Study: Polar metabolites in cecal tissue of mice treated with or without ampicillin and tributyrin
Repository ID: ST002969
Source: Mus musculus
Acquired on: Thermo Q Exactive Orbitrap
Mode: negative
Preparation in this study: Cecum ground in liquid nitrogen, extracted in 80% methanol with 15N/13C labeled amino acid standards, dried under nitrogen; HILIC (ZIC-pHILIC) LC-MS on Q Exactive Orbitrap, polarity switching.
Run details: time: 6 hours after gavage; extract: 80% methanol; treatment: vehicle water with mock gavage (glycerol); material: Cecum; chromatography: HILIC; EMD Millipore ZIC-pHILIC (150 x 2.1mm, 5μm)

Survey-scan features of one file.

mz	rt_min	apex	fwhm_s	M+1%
309.026	8.37	4.0e4	15	-
137.941	8.37	2.8e4	88	-
193.072	8.40	1.9e5	17	-
72.997	8.40	1.6e5	11	-
61.008	8.40	1.4e5	8	-
61.997	8.40	9.1e4	419	-
124.040	8.40	5.0e4	287	-
393.085	8.40	3.6e4	15	-
85.030	8.43	3.0e5	92	-
60.977	8.43	1.5e5	25	-
93.009	8.43	4.3e4	12	-
178.054	8.43	3.1e4	73	-
127.051	8.47	3.6e4	76	-
240.081	8.50	3.0e4	12	-
220.018	8.50	2.8e4	19	-
61.008	8.53	1.6e5	10	-
72.998	8.53	1.3e5	14	-
114.936	8.53	8.9e4	10	-
208.061	8.53	4.2e4	23	-
201.088	8.53	3.3e4	21	-
122.036	8.56	6.5e4	8	-
126.031	8.59	1.4e5	42	-
190.051	8.59	4.9e4	17	-
91.030	8.63	2.7e5	19	-
107.045	8.63	2.2e5	35	-
61.008	8.63	9.3e4	6	-
93.009	8.63	7.7e4	6	-
56.996	8.63	7.1e4	101	-
162.067	8.63	5.9e4	12	-
254.070	8.63	5.1e4	19	-
67.030	8.63	4.9e4	42	-
84.020	8.63	4.7e4	14	-
158.072	8.63	3.5e4	6	-
146.055	8.63	3.4e4	33	-
214.073	8.63	2.8e4	8	-
210.078	8.63	2.8e4	15	-
485.222	8.63	5.3e4	21	30
121.052	8.66	2.4e5	10	-
120.057	8.66	2.1e5	12	-
66.010	8.66	1.9e5	14	-
133.052	8.66	1.8e5	14	-
148.052	8.66	1.8e5	10	-
111.009	8.66	1.6e5	8	-
131.037	8.66	1.6e5	27	-
118.041	8.66	1.6e5	14	-
159.068	8.66	1.5e5	10	-
163.063	8.66	1.4e5	10	-
150.067	8.66	1.4e5	72	-
147.068	8.66	1.4e5	10	-
157.052	8.66	1.4e5	12	-
171.068	8.66	1.3e5	56	-
108.020	8.66	1.3e5	8	-
123.056	8.66	1.3e5	104	-
105.046	8.66	1.1e5	12	-
186.078	8.66	1.1e5	10	-
81.046	8.66	1.0e5	14	-
108.057	8.66	9.8e4	8	-
134.072	8.66	9.1e4	15	-
175.062	8.66	8.4e4	19	-
149.047	8.66	8.2e4	10	-
173.083	8.66	8.2e4	35	-
144.057	8.66	7.5e4	33	-
96.057	8.66	7.3e4	15	-
189.078	8.66	6.6e4	8	-
198.078	8.66	6.4e4	10	-
146.072	8.66	6.0e4	10	-
146.036	8.66	5.4e4	10	-
135.068	8.66	5.3e4	8	-
104.026	8.66	5.2e4	12	-
108.040	8.66	5.1e4	17	-
94.041	8.66	4.4e4	8	-
119.025	8.66	4.4e4	10	-
156.067	8.66	4.3e4	61	-
164.047	8.66	4.2e4	17	-
119.061	8.66	4.2e4	10	-
123.020	8.66	4.2e4	46	-
113.036	8.66	4.1e4	15	-
150.031	8.66	4.0e4	25	-
202.073	8.66	4.0e4	8	-
190.073	8.66	4.0e4	10	-
160.052	8.66	3.7e4	12	-
212.094	8.66	3.7e4	8	-
152.047	8.66	3.6e4	14	-
138.031	8.66	3.6e4	25	-
161.083	8.66	3.4e4	15	-
84.029	8.66	3.3e4	27	-
213.089	8.66	3.1e4	25	-
94.030	8.66	3.0e4	81	-
174.078	8.66	2.9e4	19	-
100.986	8.69	5.3e4	105	-
94.993	8.69	3.4e4	84	-
234.042	8.69	3.0e4	23	-
95.986	8.72	5.0e4	48	-
61.009	8.76	1.5e5	8	-
60.962	8.76	3.3e4	42	-
76.970	8.76	2.8e4	69	-
226.996	8.79	4.0e4	38	-
282.252	8.79	3.2e4	8	-
536.208	8.79	3.6e4	19	30
460.176	8.79	3.4e4	29	24
